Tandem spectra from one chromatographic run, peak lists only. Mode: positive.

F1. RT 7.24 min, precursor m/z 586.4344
Mz 474.314 Int 100, Mz 418.249 Int 60, Mz 530.373 Int 36
Mz 586.434 Int 22, Mz 531.374 Int 16, Mz 362.193 Int 14
Mz 475.310 Int 14, Mz 286.154 Int 13, Mz 264.271 Int 10
Mz 363.198 Int 10, Mz 558.012 Int 8, Mz 151.078 Int 8
Mz 226.101 Int 7, Mz 306.126 Int 7, Mz 318.255 Int 6
Mz 565.456 Int 6, Mz 91.060 Int 6, Mz 139.075 Int 6

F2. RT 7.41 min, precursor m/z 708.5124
Mz 184.075 Int 100, Mz 495.262 Int 25, Mz 551.332 Int 23
Mz 607.391 Int 22, Mz 663.456 Int 17, Mz 185.077 Int 11
Mz 552.336 Int 10, Mz 608.387 Int 9, Mz 496.263 Int 8
Mz 439.206 Int 8, Mz 664.454 Int 6, Mz 665.457 Int 5
Mz 706.515 Int 5, Mz 708.518 Int 4, Mz 584.027 Int 3
Mz 87.047 Int 3, Mz 117.095 Int 3, Mz 143.015 Int 3

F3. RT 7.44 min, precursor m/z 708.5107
Mz 184.074 Int 100, Mz 551.327 Int 33, Mz 495.266 Int 32
Mz 607.390 Int 31, Mz 663.452 Int 27, Mz 552.328 Int 20
Mz 439.208 Int 11, Mz 496.269 Int 10, Mz 185.081 Int 10
Mz 608.389 Int 10, Mz 664.457 Int 10, Mz 706.405 Int 6
Mz 706.538 Int 5, Mz 609.400 Int 5, Mz 125.005 Int 5
Mz 663.383 Int 4, Mz 183.962 Int 4, Mz 186.067 Int 4

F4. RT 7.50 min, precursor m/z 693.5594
Mz 693.565 Int 100, Mz 184.073 Int 26, Mz 560.496 Int 19
Mz 177.110 Int 8, Mz 115.035 Int 8, Mz 231.160 Int 7
Mz 268.175 Int 7, Mz 607.388 Int 7, Mz 623.340 Int 7
Mz 685.393 Int 7, Mz 379.277 Int 6, Mz 623.261 Int 6
Mz 264.273 Int 6, Mz 281.267 Int 5, Mz 623.397 Int 5

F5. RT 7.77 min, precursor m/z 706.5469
Mz 184.075 Int 100, Mz 133.087 Int 12, Mz 185.081 Int 11
Mz 607.381 Int 11, Mz 86.098 Int 7, Mz 124.085 Int 7
Mz 217.193 Int 7, Mz 645.463 Int 7, Mz 147.102 Int 6
Mz 124.997 Int 6, Mz 322.200 Int 6, Mz 184.110 Int 6
Mz 255.124 Int 6, Mz 372.097 Int 6, Mz 175.136 Int 6
Mz 218.153 Int 6, Mz 231.151 Int 6, Mz 706.545 Int 5

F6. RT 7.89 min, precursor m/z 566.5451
Mz 264.269 Int 100, Mz 265.270 Int 33, Mz 310.313 Int 29
Mz 292.303 Int 25, Mz 284.291 Int 18, Mz 237.245 Int 14
Mz 293.301 Int 14, Mz 282.278 Int 13, Mz 95.089 Int 12
Mz 252.262 Int 10, Mz 149.128 Int 9, Mz 256.979 Int 9
Mz 123.115 Int 8, Mz 266.278 Int 8, Mz 318.085 Int 8
Mz 327.336 Int 8, Mz 548.538 Int 8, Mz 280.298 Int 8

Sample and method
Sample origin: Mus musculus
Mass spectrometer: impact
Study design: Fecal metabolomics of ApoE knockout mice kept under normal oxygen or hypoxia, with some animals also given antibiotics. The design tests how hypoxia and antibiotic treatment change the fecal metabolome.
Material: feces
Genotype: ApoE knockout
Title: ApoE-Knockout Mice Hypoxia Antibiotics
Tags: Fecal, Mouse, Hypoxia
